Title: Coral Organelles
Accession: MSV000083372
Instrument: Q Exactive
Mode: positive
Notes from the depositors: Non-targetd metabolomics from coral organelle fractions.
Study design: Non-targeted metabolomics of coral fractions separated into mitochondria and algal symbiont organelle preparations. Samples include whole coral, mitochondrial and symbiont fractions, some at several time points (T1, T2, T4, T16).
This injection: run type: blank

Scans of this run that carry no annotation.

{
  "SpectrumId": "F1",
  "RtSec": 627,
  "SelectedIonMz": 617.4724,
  "masses": [559.514, 560.524, 561.528, 615.579, 216.923, 246.989, 311.937, 615.519, 173.008, 203.909, 265.110, 209.117, 294.788, 264.807, 315.161, 325.144, 247.118, 381.164, 147.999, 176.064, 329.962, 175.041, 282.294],
  "heights": [1000, 388, 151, 108, 48, 46, 46, 41, 39, 38, 38, 37, 37, 34, 34, 33, 32, 32, 32, 31, 31, 30, 30]
}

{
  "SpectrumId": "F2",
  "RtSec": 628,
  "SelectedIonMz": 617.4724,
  "masses": [559.516, 560.520, 561.525, 615.587, 560.419, 477.997, 559.251, 305.027, 181.084, 162.044, 148.936, 255.088, 249.003, 331.953, 400.849, 433.127, 155.965, 522.456, 281.940, 132.990, 96.923, 175.076],
  "heights": [1000, 616, 151, 147, 101, 79, 78, 63, 61, 60, 58, 57, 56, 53, 53, 52, 51, 49, 49, 48, 47, 46]
}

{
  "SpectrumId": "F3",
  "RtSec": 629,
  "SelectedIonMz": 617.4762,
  "masses": [559.517, 560.521, 615.578, 158.968, 111.082, 477.979, 237.094, 395.175, 315.018, 540.009, 197.074, 343.135, 148.046, 451.031, 446.999, 177.125, 204.077, 598.162, 379.148, 602.269, 231.068, 393.942, 217.036],
  "heights": [1000, 431, 215, 89, 79, 75, 73, 73, 72, 69, 67, 62, 61, 60, 56, 56, 56, 54, 52, 52, 51, 50, 49]
}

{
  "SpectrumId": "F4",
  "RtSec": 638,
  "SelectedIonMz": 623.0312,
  "masses": [623.036, 540.006, 393.969, 558.009, 289.945, 415.977, 331.958, 216.923, 477.990, 475.989, 158.960, 415.941, 455.988, 274.050, 188.934, 333.953, 411.985, 188.960, 290.929, 416.960, 338.060, 353.959, 256.998, 352.939, 413.964, 221.042, 330.167, 620.392],
  "heights": [1000, 786, 353, 349, 281, 263, 258, 233, 230, 209, 182, 165, 163, 153, 151, 135, 133, 130, 128, 128, 126, 125, 121, 121, 119, 118, 118, 112]
}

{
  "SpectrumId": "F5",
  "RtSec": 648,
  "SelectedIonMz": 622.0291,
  "masses": [622.027, 540.004, 477.996, 455.984, 393.975, 558.014, 413.974, 415.968, 218.923, 262.257, 205.044, 559.025, 226.948, 176.066, 541.013, 475.988, 270.986, 414.954, 163.004, 353.957, 391.964, 227.059, 191.187, 263.250, 247.933, 373.139, 214.943, 455.915],
  "heights": [1000, 187, 80, 77, 75, 63, 50, 50, 42, 40, 34, 31, 31, 28, 27, 27, 27, 27, 24, 24, 24, 23, 22, 21, 21, 20, 19, 19]
}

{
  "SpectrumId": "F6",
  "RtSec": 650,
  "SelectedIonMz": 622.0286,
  "masses": [622.029, 540.007, 393.970, 477.988, 558.011, 415.973, 475.990, 351.956, 416.968, 158.963, 289.933, 291.942, 455.989, 188.974, 352.945, 373.964, 223.092, 289.976, 140.063, 478.995, 123.047, 287.948, 209.968, 539.947, 330.938, 226.950, 261.069, 233.103],
  "heights": [1000, 176, 127, 84, 60, 56, 54, 49, 44, 39, 35, 35, 31, 31, 29, 29, 28, 27, 27, 27, 26, 24, 24, 24, 23, 23, 22, 21]
}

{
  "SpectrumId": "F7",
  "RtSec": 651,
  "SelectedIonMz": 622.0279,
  "masses": [622.028, 540.005, 475.988, 558.019, 477.993, 541.001, 226.957, 393.968, 455.981, 415.970, 211.095, 331.952, 413.974, 135.007, 540.961, 311.007, 206.900, 354.938, 329.952, 372.121, 142.935, 282.887, 395.964, 539.941, 383.249, 270.920, 373.969, 425.274],
  "heights": [1000, 125, 80, 72, 69, 54, 45, 40, 39, 38, 34, 34, 34, 31, 31, 28, 26, 26, 25, 25, 23, 23, 23, 23, 23, 22, 22, 22]
}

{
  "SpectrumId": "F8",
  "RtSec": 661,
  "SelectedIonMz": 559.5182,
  "masses": [559.513, 226.950, 218.923, 297.002, 264.055, 252.968, 274.064, 222.955, 355.147, 309.038, 146.997, 162.996, 157.030, 122.982, 241.039, 323.038, 395.204],
  "heights": [1000, 135, 101, 92, 71, 67, 64, 60, 60, 58, 57, 57, 56, 55, 55, 55, 55]
}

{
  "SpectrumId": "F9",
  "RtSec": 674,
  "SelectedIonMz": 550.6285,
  "masses": [550.625, 315.188, 191.067, 249.118, 173.074, 241.052, 176.063, 457.257, 123.045, 356.076, 304.116, 209.075, 204.920, 480.974, 485.203, 184.967, 412.997, 507.130, 193.039, 229.008, 179.068, 221.095],
  "heights": [1000, 106, 69, 57, 57, 55, 54, 52, 51, 51, 51, 49, 48, 48, 48, 47, 46, 46, 46, 46, 45, 45]
}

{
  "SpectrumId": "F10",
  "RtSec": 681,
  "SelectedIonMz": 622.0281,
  "masses": [622.029, 477.987, 539.999, 455.997, 557.996, 176.067, 475.991, 120.965, 393.977, 158.965, 540.986, 413.980, 271.094, 97.016, 352.948, 253.100, 413.941, 252.939, 146.151, 331.979, 344.195, 415.978, 285.046, 192.956, 309.925, 386.941, 414.995, 287.946],
  "heights": [1000, 169, 115, 91, 68, 68, 64, 62, 62, 58, 57, 55, 52, 51, 48, 43, 43, 42, 41, 39, 38, 38, 37, 36, 36, 35, 35, 35]
}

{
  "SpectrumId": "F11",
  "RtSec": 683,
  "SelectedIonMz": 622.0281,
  "masses": [622.026, 477.989, 540.016, 558.022, 331.952, 393.963, 158.963, 268.993, 351.964, 204.056, 476.008, 173.045, 226.952, 357.196, 255.020, 348.094, 170.957, 204.982, 211.091, 212.917, 542.008, 232.034, 353.960, 175.038, 216.102, 511.005, 478.984, 316.188],
  "heights": [1000, 150, 134, 103, 77, 60, 51, 43, 41, 38, 38, 36, 35, 33, 33, 33, 31, 31, 31, 31, 31, 31, 31, 30, 30, 30, 28, 28]
}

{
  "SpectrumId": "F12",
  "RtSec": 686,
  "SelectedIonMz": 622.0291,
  "masses": [622.035, 540.003, 415.978, 558.022, 285.952, 540.998, 387.210, 176.069, 538.965, 173.024, 233.047, 203.072, 393.964, 189.013, 238.107, 272.973, 316.103, 475.986, 158.966, 349.048, 558.996, 184.979, 216.085, 245.924, 184.895, 340.353, 381.180, 252.965],
  "heights": [1000, 154, 82, 78, 56, 55, 49, 47, 44, 43, 43, 43, 43, 41, 40, 40, 40, 39, 39, 37, 36, 35, 35, 35, 32, 32, 32, 32]
}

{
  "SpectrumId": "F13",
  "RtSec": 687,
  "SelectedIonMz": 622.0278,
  "masses": [622.031, 477.977, 540.012, 158.964, 226.948, 289.943, 343.224, 457.984, 191.096, 351.955, 291.184, 393.969, 407.958, 253.088, 475.995, 148.983, 207.094, 455.978, 280.961, 315.196, 353.186, 219.140, 359.210, 193.083, 539.956, 290.939, 483.224, 195.003],
  "heights": [1000, 135, 105, 102, 77, 71, 61, 51, 50, 50, 48, 47, 47, 47, 45, 44, 43, 42, 41, 40, 40, 39, 39, 37, 37, 37, 36, 36]
}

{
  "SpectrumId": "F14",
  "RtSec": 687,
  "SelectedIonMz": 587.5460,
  "masses": [587.547, 175.035, 128.958, 184.887, 226.956, 405.002, 315.166, 203.029, 363.196, 522.211, 558.032, 298.991, 282.254, 301.051, 252.980, 279.142, 283.121, 214.072],
  "heights": [1000, 37, 28, 25, 25, 24, 22, 21, 20, 19, 19, 18, 18, 18, 18, 17, 17, 17]
}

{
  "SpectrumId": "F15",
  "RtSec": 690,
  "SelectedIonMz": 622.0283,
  "masses": [622.028, 540.007, 393.974, 475.998, 477.991, 287.940, 413.905, 251.138, 214.019, 370.879, 475.189, 271.969, 168.016, 165.095, 271.989, 201.057, 373.984, 415.964, 539.941, 202.996, 135.002, 411.970, 451.318, 230.078, 268.980, 350.015, 577.040],
  "heights": [1000, 235, 114, 90, 82, 67, 64, 58, 56, 56, 56, 54, 53, 52, 52, 51, 51, 50, 50, 49, 47, 47, 47, 46, 46, 46, 46]
}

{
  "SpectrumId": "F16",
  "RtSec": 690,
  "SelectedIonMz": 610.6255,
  "masses": [282.280, 310.309, 299.302, 327.335, 283.284, 311.307, 281.292, 300.308, 271.052, 309.322, 282.241, 283.082, 283.222, 156.989, 303.199, 343.258, 134.010, 222.957, 147.042, 566.560, 135.002, 328.342, 264.866, 321.014, 284.294, 410.162, 245.084, 327.270],
  "heights": [1000, 899, 429, 370, 328, 188, 184, 101, 81, 81, 69, 54, 48, 43, 43, 43, 41, 41, 39, 39, 38, 38, 37, 37, 36, 36, 34, 34]
}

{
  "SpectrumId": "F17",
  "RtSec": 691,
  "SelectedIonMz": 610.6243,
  "masses": [282.278, 310.310, 299.305, 327.338, 281.290, 283.284, 309.325, 311.314, 565.566, 328.346, 300.299, 566.576, 132.987, 209.081, 327.156, 195.095, 323.150, 175.071, 479.221, 283.102, 198.965],
  "heights": [1000, 797, 330, 328, 305, 279, 257, 135, 124, 86, 81, 72, 54, 38, 35, 35, 34, 34, 33, 33, 32]
}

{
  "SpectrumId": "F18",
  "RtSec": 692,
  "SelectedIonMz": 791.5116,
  "masses": [587.546, 158.965, 588.552, 226.948, 162.049, 381.022, 285.091, 589.574, 440.940, 227.044, 689.050, 176.074, 329.003, 347.073, 502.926, 553.423, 590.558],
  "heights": [1000, 405, 383, 237, 63, 63, 53, 46, 44, 44, 44, 43, 43, 43, 43, 43, 43]
}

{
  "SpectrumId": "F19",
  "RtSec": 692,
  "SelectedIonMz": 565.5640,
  "masses": [282.277, 310.309, 283.282, 311.312, 299.305, 281.295, 327.337, 226.951, 309.324, 158.963, 300.312, 282.221, 328.337, 261.072, 217.040],
  "heights": [1000, 886, 302, 250, 208, 192, 156, 141, 102, 75, 41, 38, 38, 36, 34]
}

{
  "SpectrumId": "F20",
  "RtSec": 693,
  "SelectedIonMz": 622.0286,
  "masses": [622.031, 540.004, 217.080, 135.003, 226.941, 558.013, 475.991, 413.960, 175.037, 289.098, 329.951, 435.982, 277.029, 282.952, 122.037, 190.990, 265.094, 456.016, 555.231, 251.009, 317.123, 477.003, 487.314, 232.098, 247.081, 455.020, 538.428, 311.048],
  "heights": [1000, 211, 111, 80, 62, 56, 52, 50, 48, 48, 44, 44, 42, 42, 41, 41, 41, 40, 40, 39, 39, 39, 39, 38, 38, 38, 38, 37]
}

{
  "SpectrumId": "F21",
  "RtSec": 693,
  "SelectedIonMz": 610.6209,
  "masses": [282.280, 310.308, 327.336, 311.310, 309.325, 281.296, 283.274, 299.300, 328.338, 565.558, 158.963, 300.312, 311.282, 566.570, 185.986, 280.110, 272.969, 418.187, 205.093, 325.043, 203.013, 237.117, 311.242],
  "heights": [1000, 830, 308, 267, 256, 239, 197, 194, 140, 102, 81, 72, 69, 52, 41, 38, 37, 35, 32, 32, 30, 30, 30]
}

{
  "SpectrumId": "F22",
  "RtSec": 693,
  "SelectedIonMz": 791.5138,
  "masses": [587.546, 588.548, 158.965, 226.949, 315.186, 164.122, 273.074, 434.960, 148.986, 153.079, 176.062, 286.988, 589.546, 247.175, 284.978, 313.027, 299.128, 483.384, 375.157],
  "heights": [1000, 273, 225, 208, 64, 61, 57, 54, 53, 53, 53, 53, 51, 47, 47, 45, 44, 43, 43]
}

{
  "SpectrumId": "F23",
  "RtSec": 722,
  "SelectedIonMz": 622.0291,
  "masses": [622.027, 540.006, 477.982, 558.013, 455.983, 413.973, 217.107, 226.954, 415.969, 475.997, 236.934, 333.953, 181.092, 158.967, 188.003, 290.926, 120.966, 303.035, 393.970, 133.973, 147.010, 170.021, 184.978, 229.080, 475.939, 217.054, 294.938, 373.965],
  "heights": [1000, 161, 125, 115, 109, 102, 90, 78, 76, 74, 73, 73, 71, 66, 65, 65, 64, 57, 57, 56, 55, 53, 52, 52, 52, 51, 51, 50]
}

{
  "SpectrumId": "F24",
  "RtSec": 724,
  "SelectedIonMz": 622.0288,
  "masses": [622.029, 540.013, 477.977, 558.018, 475.998, 123.040, 455.979, 331.950, 393.978, 395.972, 351.954, 541.004, 320.953, 370.290, 120.961, 197.078, 290.932, 554.988, 557.963, 123.995, 205.049, 286.986, 382.903, 125.991, 249.981, 562.512, 170.025, 216.920],
  "heights": [1000, 200, 96, 77, 55, 46, 46, 44, 43, 42, 41, 39, 39, 38, 37, 37, 37, 36, 36, 35, 35, 35, 35, 35, 35, 35, 33, 33]
}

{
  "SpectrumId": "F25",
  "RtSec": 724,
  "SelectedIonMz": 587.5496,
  "masses": [587.549, 158.964, 235.028, 209.973, 284.814, 172.934, 371.984, 291.077, 164.082, 226.941, 215.119, 216.927, 320.961, 405.061, 268.027, 282.281, 398.311],
  "heights": [1000, 132, 71, 66, 66, 64, 64, 62, 57, 57, 56, 53, 53, 52, 51, 51, 51]
}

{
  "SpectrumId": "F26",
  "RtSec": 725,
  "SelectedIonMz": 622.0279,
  "masses": [622.027, 540.005, 558.019, 477.990, 216.927, 311.001, 125.991, 415.993, 475.976, 602.044, 331.957, 332.950, 351.957, 286.107, 292.923, 205.042, 174.964, 619.355, 373.950, 189.051, 206.913, 269.945, 395.975, 190.999, 413.984, 387.148, 235.124, 130.976],
  "heights": [1000, 151, 75, 61, 44, 36, 34, 33, 33, 32, 30, 29, 29, 28, 28, 27, 27, 27, 26, 25, 25, 25, 24, 22, 22, 21, 20, 20]
}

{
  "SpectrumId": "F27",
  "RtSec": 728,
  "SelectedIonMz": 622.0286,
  "masses": [622.027, 540.008, 477.986, 558.017, 455.986, 393.968, 475.982, 351.960, 331.959, 415.972, 541.018, 204.971, 349.959, 284.812, 557.974, 395.953, 158.965, 227.994, 373.963, 391.974, 184.890, 539.945, 352.947, 413.980, 290.011, 619.396, 269.940, 274.922],
  "heights": [1000, 201, 93, 74, 63, 61, 46, 38, 30, 24, 24, 23, 20, 20, 20, 20, 19, 18, 18, 18, 17, 17, 17, 17, 16, 15, 14, 14]
}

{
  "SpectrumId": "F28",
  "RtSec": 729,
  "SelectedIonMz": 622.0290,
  "masses": [622.026, 540.000, 477.989, 413.971, 455.978, 558.014, 351.955, 415.959, 393.959, 475.983, 331.950, 269.936, 289.936, 457.972, 478.998, 541.004, 329.958, 353.944, 287.956, 373.964, 416.973, 311.943, 284.816, 247.986, 332.949, 184.884, 334.932, 243.944],
  "heights": [1000, 173, 87, 52, 42, 42, 37, 33, 31, 30, 29, 22, 20, 19, 18, 16, 16, 15, 15, 14, 14, 12, 12, 11, 11, 10, 10, 10]
}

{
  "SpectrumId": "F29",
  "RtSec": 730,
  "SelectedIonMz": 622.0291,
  "masses": [622.029, 540.005, 477.990, 558.019, 393.970, 541.008, 455.985, 475.988, 415.977, 413.975, 457.977, 352.943, 290.924, 311.950, 353.959, 351.958, 395.965, 289.940, 333.947, 243.941, 274.928, 373.960, 309.944, 433.977, 191.958, 269.934, 226.950, 414.978],
  "heights": [1000, 168, 67, 51, 48, 34, 34, 32, 23, 18, 18, 14, 14, 13, 13, 13, 12, 12, 12, 11, 11, 10, 10, 10, 10, 10, 10, 10]
}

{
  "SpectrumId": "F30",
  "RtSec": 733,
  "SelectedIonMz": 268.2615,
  "masses": [226.256, 227.255, 226.213, 107.088, 137.095, 228.228, 184.114, 189.071, 266.252, 227.225, 251.149],
  "heights": [1000, 119, 102, 70, 63, 58, 57, 57, 56, 48, 48]
}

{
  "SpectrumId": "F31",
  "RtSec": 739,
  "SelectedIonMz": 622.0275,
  "masses": [622.027, 540.003, 477.988, 558.015, 475.991, 331.953, 393.967, 455.985, 415.970, 413.973, 351.960, 541.006, 457.978, 289.940, 287.947, 395.969, 269.935, 291.936, 248.979, 329.957, 333.948, 371.961, 245.934, 478.991, 539.914, 456.982, 204.972, 352.937],
  "heights": [1000, 156, 67, 56, 48, 42, 41, 37, 32, 31, 20, 19, 16, 15, 14, 12, 11, 10, 9, 9, 9, 8, 8, 8, 8, 8, 7, 7]
}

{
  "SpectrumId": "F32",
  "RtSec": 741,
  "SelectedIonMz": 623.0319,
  "masses": [623.028, 540.005, 477.987, 558.013, 455.985, 475.994, 413.975, 393.967, 331.953, 415.970, 541.009, 457.982, 291.940, 287.942, 289.946, 329.954, 309.948, 351.957, 371.966, 395.962, 373.960, 416.963, 391.973, 411.976, 269.931],
  "heights": [1000, 885, 352, 243, 210, 166, 157, 155, 130, 130, 98, 95, 73, 72, 63, 60, 47, 47, 46, 43, 39, 38, 38, 35, 35]
}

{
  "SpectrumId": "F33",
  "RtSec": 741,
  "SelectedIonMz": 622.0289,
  "masses": [622.029, 540.006, 477.988, 558.017, 393.970, 475.995, 455.985, 415.972, 541.005, 413.978, 331.953, 351.961, 289.944, 457.982, 287.945, 395.965, 373.963, 559.019, 353.954, 204.973, 333.945, 329.954, 269.937, 290.928, 245.938, 291.935, 478.979, 125.991],
  "heights": [1000, 164, 74, 58, 44, 40, 33, 27, 27, 26, 21, 18, 14, 13, 11, 10, 10, 10, 10, 7, 7, 7, 7, 7, 6, 6, 6, 6]
}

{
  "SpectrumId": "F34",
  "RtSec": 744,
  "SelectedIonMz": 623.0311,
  "masses": [540.004, 623.030, 477.987, 558.015, 393.969, 475.994, 455.989, 413.975, 331.950, 415.968, 541.009, 289.940, 351.959, 457.977, 291.938, 353.954, 395.964, 287.945, 333.947, 559.017, 290.922, 247.930, 329.957, 269.936, 311.944, 274.928, 204.972, 411.983],
  "heights": [1000, 911, 451, 372, 299, 231, 227, 190, 168, 162, 130, 117, 114, 101, 86, 73, 60, 59, 56, 54, 50, 48, 46, 46, 43, 43, 43, 42]
}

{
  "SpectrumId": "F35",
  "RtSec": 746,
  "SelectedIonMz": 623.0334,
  "masses": [540.004, 623.031, 477.986, 558.016, 475.992, 393.970, 455.987, 413.975, 415.970, 331.954, 541.009, 351.960, 457.983, 291.937, 289.941, 395.964, 353.955, 478.985, 269.934, 287.946, 349.966, 329.959, 290.927, 559.022, 311.944, 456.985, 309.951, 333.946],
  "heights": [1000, 863, 423, 345, 249, 246, 219, 203, 157, 154, 115, 114, 91, 64, 63, 63, 53, 52, 49, 48, 46, 46, 43, 43, 41, 38, 38, 36]
}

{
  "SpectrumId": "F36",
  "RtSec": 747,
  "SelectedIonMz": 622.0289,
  "masses": [622.028, 540.006, 477.988, 558.016, 455.986, 393.968, 475.993, 413.974, 415.972, 541.008, 331.952, 351.961, 289.941, 457.983, 269.936, 287.947, 329.956, 373.963, 333.950, 353.957, 478.987, 391.976, 416.957, 291.937, 245.937, 290.926, 395.959, 349.961],
  "heights": [1000, 153, 61, 53, 39, 39, 38, 22, 21, 21, 19, 16, 13, 12, 10, 8, 8, 8, 8, 7, 7, 6, 6, 6, 6, 6, 6, 6]
}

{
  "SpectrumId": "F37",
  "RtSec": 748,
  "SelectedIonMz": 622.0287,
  "masses": [622.029, 540.005, 477.988, 558.017, 393.971, 475.993, 455.985, 413.976, 415.969, 331.952, 541.010, 351.960, 289.943, 373.963, 457.983, 290.928, 287.948, 269.938, 352.940, 478.990, 333.949, 125.991, 559.019, 288.928, 395.965, 309.950],
  "heights": [1000, 149, 63, 51, 39, 33, 31, 23, 23, 19, 16, 13, 10, 9, 9, 8, 7, 6, 6, 6, 6, 6, 6, 5, 5, 5]
}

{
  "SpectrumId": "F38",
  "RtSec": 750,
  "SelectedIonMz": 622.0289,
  "masses": [622.029, 540.006, 477.988, 558.017, 393.970, 475.992, 455.986, 413.975, 415.974, 331.953, 541.008, 351.958, 289.942, 457.984, 353.956, 291.939, 290.926, 287.947, 395.965, 352.944, 269.937, 478.987, 329.959, 274.931, 373.960, 333.946, 391.975, 309.950],
  "heights": [1000, 163, 66, 52, 41, 40, 28, 26, 23, 21, 17, 14, 13, 10, 10, 9, 9, 8, 8, 8, 7, 7, 7, 7, 6, 6, 6, 6]
}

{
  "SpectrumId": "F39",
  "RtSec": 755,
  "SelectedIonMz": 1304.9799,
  "masses": [701.961, 703.959, 1304.980, 702.963, 683.953, 711.959, 724.979, 685.961, 713.972, 704.955],
  "heights": [1000, 346, 167, 163, 118, 82, 76, 55, 47, 34]
}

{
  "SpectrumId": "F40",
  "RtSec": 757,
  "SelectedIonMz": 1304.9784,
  "masses": [701.963, 703.961, 1304.989, 683.955, 702.962, 711.956, 685.951, 704.968, 724.983, 713.961],
  "heights": [1000, 374, 150, 134, 124, 90, 57, 53, 45, 40]
}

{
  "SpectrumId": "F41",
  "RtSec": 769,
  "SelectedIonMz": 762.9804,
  "masses": [677.970, 695.976, 721.946, 739.971, 540.004, 598.010, 602.035, 696.983, 622.031, 693.971, 649.963, 722.967, 603.018, 677.907, 331.951, 678.968, 629.947, 721.875, 248.903, 477.987, 484.893, 673.947, 597.968, 675.929, 357.988, 627.572, 675.980, 287.943],
  "heights": [1000, 725, 541, 532, 460, 375, 326, 181, 175, 137, 132, 124, 118, 117, 112, 109, 106, 94, 92, 92, 92, 90, 88, 86, 82, 76, 76, 75]
}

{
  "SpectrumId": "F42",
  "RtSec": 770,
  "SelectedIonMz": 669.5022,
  "masses": [622.029, 623.037, 602.030, 540.008, 541.011],
  "heights": [1000, 156, 103, 66, 33]
}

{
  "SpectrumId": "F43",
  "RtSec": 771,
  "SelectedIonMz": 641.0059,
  "masses": [602.021, 622.040, 541.356, 528.706, 342.826, 492.661, 603.034, 167.953, 600.246, 232.932, 542.773, 519.666, 363.785, 347.815],
  "heights": [1000, 739, 326, 270, 254, 248, 238, 205, 199, 195, 189, 179, 176, 173]
}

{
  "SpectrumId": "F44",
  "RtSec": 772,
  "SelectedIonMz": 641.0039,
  "masses": [602.030, 622.026, 641.000, 495.869, 603.024, 518.825, 573.696, 517.779, 539.998, 214.911, 605.161, 324.987, 220.864, 580.778],
  "heights": [1000, 357, 184, 149, 143, 138, 134, 132, 130, 126, 126, 124, 114, 114]
}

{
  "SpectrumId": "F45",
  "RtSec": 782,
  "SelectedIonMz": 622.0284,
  "masses": [622.029, 540.005, 477.989, 558.015, 475.993, 393.970, 455.987, 415.973, 413.975, 331.953, 541.010, 351.960, 289.942, 457.983, 290.928, 353.956, 478.991, 269.935, 333.951, 287.945, 373.962, 291.939, 559.019, 329.957, 125.991, 311.947, 371.967, 247.933],
  "heights": [1000, 149, 63, 55, 40, 38, 37, 25, 23, 22, 19, 16, 13, 11, 8, 8, 8, 8, 8, 7, 7, 7, 6, 6, 6, 6, 6, 6]
}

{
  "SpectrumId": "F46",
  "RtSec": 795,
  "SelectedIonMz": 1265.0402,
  "masses": [644.010, 645.012, 622.031, 742.650, 1077.961, 367.217, 888.354],
  "heights": [1000, 387, 155, 51, 43, 42, 40]
}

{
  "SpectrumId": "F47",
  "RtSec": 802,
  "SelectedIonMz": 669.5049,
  "masses": [622.032, 623.029, 602.015, 540.013, 310.991, 554.842, 618.728, 622.117],
  "heights": [1000, 195, 143, 57, 40, 35, 35, 31]
}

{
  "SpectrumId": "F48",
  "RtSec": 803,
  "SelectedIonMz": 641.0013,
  "masses": [602.019, 603.020, 582.001, 641.010, 518.003, 247.058, 608.804, 601.911, 433.908, 452.839, 353.951, 396.999, 393.951, 540.010],
  "heights": [1000, 117, 106, 102, 54, 53, 53, 52, 47, 47, 46, 44, 43, 43]
}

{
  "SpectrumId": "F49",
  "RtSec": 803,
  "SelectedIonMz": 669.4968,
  "masses": [622.030, 623.034, 602.025, 540.007, 649.015, 639.480, 649.496, 601.963, 373.253, 622.974, 603.042, 581.996, 265.886, 547.914, 539.930],
  "heights": [1000, 205, 199, 86, 82, 58, 53, 41, 40, 39, 35, 33, 31, 31, 30]
}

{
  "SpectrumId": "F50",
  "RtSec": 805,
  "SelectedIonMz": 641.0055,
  "masses": [602.024, 603.012, 641.011, 518.002, 582.019, 327.161, 622.023, 210.905],
  "heights": [1000, 97, 58, 57, 50, 48, 43, 39]
}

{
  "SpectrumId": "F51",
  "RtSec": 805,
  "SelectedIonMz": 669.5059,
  "masses": [622.031, 602.020, 623.031, 540.003, 624.033, 384.086, 621.905, 648.969, 583.998, 641.022, 643.002, 541.020],
  "heights": [1000, 163, 147, 130, 56, 36, 36, 36, 35, 35, 34, 31]
}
